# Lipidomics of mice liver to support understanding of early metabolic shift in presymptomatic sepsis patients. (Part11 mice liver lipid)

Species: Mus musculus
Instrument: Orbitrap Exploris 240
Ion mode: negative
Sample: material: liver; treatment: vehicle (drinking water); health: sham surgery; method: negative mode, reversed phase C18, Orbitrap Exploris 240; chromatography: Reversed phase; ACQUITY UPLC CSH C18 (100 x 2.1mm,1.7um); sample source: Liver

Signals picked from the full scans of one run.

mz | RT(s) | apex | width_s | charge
845.564 | 494 | 1.3e5 | 10 | 1
948.509 | 494 | 1.2e5 | 9 | 1
595.100 | 494 | 1.1e5 | 8 | 1
258.952 | 494 | 8.1e4 | 13 | -
257.955 | 494 | 8.1e4 | 27 | -
1156.477 | 494 | 7.9e4 | 11 | 1
1016.491 | 494 | 7.7e4 | 12 | 1
239.903 | 494 | 7.0e4 | 20 | -
228.960 | 494 | 2.4e5 | 94 | -
886.534 | 494 | 1.3e5 | 9 | -
1032.538 | 494 | 7.7e4 | 10 | 1
990.555 | 494 | 7.2e4 | 10 | -
1094.508 | 495 | 1.4e5 | 11 | 1
793.169 | 495 | 9.5e4 | 7 | 1
877.480 | 495 | 8.6e4 | 11 | -
348.984 | 495 | 8.0e4 | 37 | -
866.456 | 495 | 8.0e4 | 11 | -
944.462 | 495 | 7.7e4 | 11 | 1
814.500 | 496 | 1.7e5 | 8 | 1
308.908 | 496 | 1.0e5 | 53 | -
636.278 | 496 | 9.6e4 | 9 | -
636.482 | 498 | 1.4e5 | 10 | -
568.494 | 499 | 2.9e5 | 9 | 1
558.466 | 499 | 1.3e5 | 9 | 1
585.484 | 499 | 7.7e4 | 9 | 1
249.978 | 500 | 3.1e5 | 3 | -
239.949 | 500 | 2.0e5 | 3 | -
235.926 | 500 | 2.0e5 | 3 | -
217.866 | 500 | 1.9e5 | 21 | -
225.897 | 500 | 1.7e5 | 3 | -
352.854 | 500 | 1.3e5 | 5 | -
231.917 | 500 | 1.2e5 | 3 | -
813.547 | 502 | 7.4e4 | 9 | 1
812.544 | 504 | 1.5e5 | 9 | -
246.965 | 504 | 7.3e4 | 30 | -
885.451 | 504 | 6.9e4 | 8 | 1
223.840 | 504 | 6.9e4 | 44 | -
922.492 | 505 | 7.1e4 | 9 | 1
938.467 | 506 | 3.6e5 | 10 | 1
844.510 | 506 | 9.7e4 | 8 | 1
